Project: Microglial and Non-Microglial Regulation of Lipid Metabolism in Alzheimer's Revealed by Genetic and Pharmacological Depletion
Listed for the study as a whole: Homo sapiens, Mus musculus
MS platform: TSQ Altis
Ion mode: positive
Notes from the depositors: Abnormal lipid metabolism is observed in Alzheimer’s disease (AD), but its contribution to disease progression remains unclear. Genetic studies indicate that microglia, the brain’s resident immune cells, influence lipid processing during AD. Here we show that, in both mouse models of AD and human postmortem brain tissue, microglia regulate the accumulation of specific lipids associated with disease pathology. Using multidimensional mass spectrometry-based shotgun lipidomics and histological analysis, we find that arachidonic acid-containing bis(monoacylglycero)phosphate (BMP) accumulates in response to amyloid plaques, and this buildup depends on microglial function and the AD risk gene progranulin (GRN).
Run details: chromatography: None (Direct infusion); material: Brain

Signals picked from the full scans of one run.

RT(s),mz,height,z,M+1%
391,903.7,3.8e5,-,-
391,990.8,3.6e5,-,-
392,709.0,3.6e5,-,-
392,668.2,3.3e5,-,-
392,617.6,3.1e5,-,-
392,743.9,2.2e5,-,-
392,996.6,3.8e5,-,-
392,972.3,3.6e5,-,-
392,925.5,3.6e5,-,-
392,633.0,3.4e5,-,-
392,831.9,2.8e5,-,-
393,705.6,3.5e5,-,-
393,654.1,3.5e5,-,-
393,690.6,3.5e5,-,-
393,899.2,3.2e5,-,-
394,943.8,3.7e5,-,-
394,936.9,3.1e5,-,-
394,886.8,3.0e5,-,-
395,670.9,3.8e5,-,-
395,910.9,3.7e5,-,-
395,989.4,3.6e5,-,-
395,843.7,3.3e5,-,-
395,934.9,3.0e5,-,-
396,962.3,3.8e5,-,-
396,970.5,3.5e5,-,-
396,713.4,3.5e5,-,-
396,926.7,3.3e5,-,-
396,987.6,3.6e5,-,-
396,956.6,3.6e5,-,-
396,912.4,3.4e5,-,-
396,955.9,3.3e5,-,-
396,993.4,3.2e5,-,-
396,917.8,3.1e5,-,-
397,702.7,3.8e5,-,-
397,947.1,3.8e5,-,-
397,684.8,3.6e5,-,-
397,830.0,3.6e5,-,-
397,618.6,3.5e5,-,-
397,628.1,3.4e5,-,-
397,887.2,3.4e5,-,-
397,973.4,3.1e5,-,-
397,980.6,3.0e5,-,-
398,648.1,3.6e5,-,-
398,993.2,3.5e5,-,-
399,859.0,3.8e5,-,-
399,649.0,3.5e5,-,-
400,607.7,3.8e5,-,-
400,620.0,3.2e5,-,-
400,713.0,2.7e5,-,-
400,621.6,3.8e5,-,-
400,730.9,3.6e5,-,-
400,918.8,3.1e5,-,-
401,646.2,3.7e5,-,-
401,625.9,3.7e5,-,-
401,845.4,3.6e5,-,-
401,635.9,3.6e5,-,-
401,916.4,3.5e5,-,-
401,981.1,3.3e5,-,-
401,931.8,3.2e5,-,-
402,757.0,3.8e5,-,-
402,926.9,3.6e5,-,-
402,688.0,3.1e5,-,-
403,947.9,3.6e5,-,-
403,884.1,3.3e5,-,-
403,900.8,2.7e5,-,-
404,643.8,3.6e5,-,-
404,882.1,3.3e5,-,-
404,926.4,3.4e5,-,-
404,717.3,3.3e5,-,-
404,658.1,2.8e5,-,-
404,994.9,2.7e5,-,-
405,877.1,3.7e5,-,-
405,883.1,3.7e5,-,-
405,852.9,3.2e5,-,-
405,923.0,2.3e5,-,-
406,903.4,3.7e5,-,-
406,940.0,3.6e5,-,-
406,941.9,3.5e5,-,-
406,966.1,3.5e5,-,-
406,654.0,2.9e5,-,-
407,698.6,3.6e5,-,-
407,604.9,3.6e5,-,-
407,915.0,3.4e5,-,-
408,688.9,3.6e5,-,-
408,988.8,3.5e5,-,-
408,873.2,3.5e5,-,-
408,862.9,3.2e5,-,-
408,977.8,3.8e5,-,-
408,662.1,3.5e5,-,-
408,946.9,3.4e5,-,-
408,922.1,3.3e5,-,-
409,727.2,3.7e5,-,-
409,655.7,3.5e5,-,-
409,949.0,3.3e5,-,-
410,942.3,3.5e5,-,-
410,970.8,3.3e5,-,-
410,899.0,3.2e5,-,-
410,992.0,3.1e5,-,-
411,933.0,3.8e5,-,-
411,916.0,3.5e5,-,-
411,726.7,3.3e5,-,-
411,684.0,2.9e5,-,-
412,950.8,3.5e5,-,-
412,926.1,3.2e5,-,-
412,919.7,3.1e5,-,-
412,985.8,2.7e5,-,-
412,872.7,3.6e5,-,-
412,968.0,3.4e5,-,-
413,955.8,3.2e5,-,-
414,642.0,3.1e5,-,-
414,937.7,3.0e5,-,-
416,620.0,2.3e5,-,-
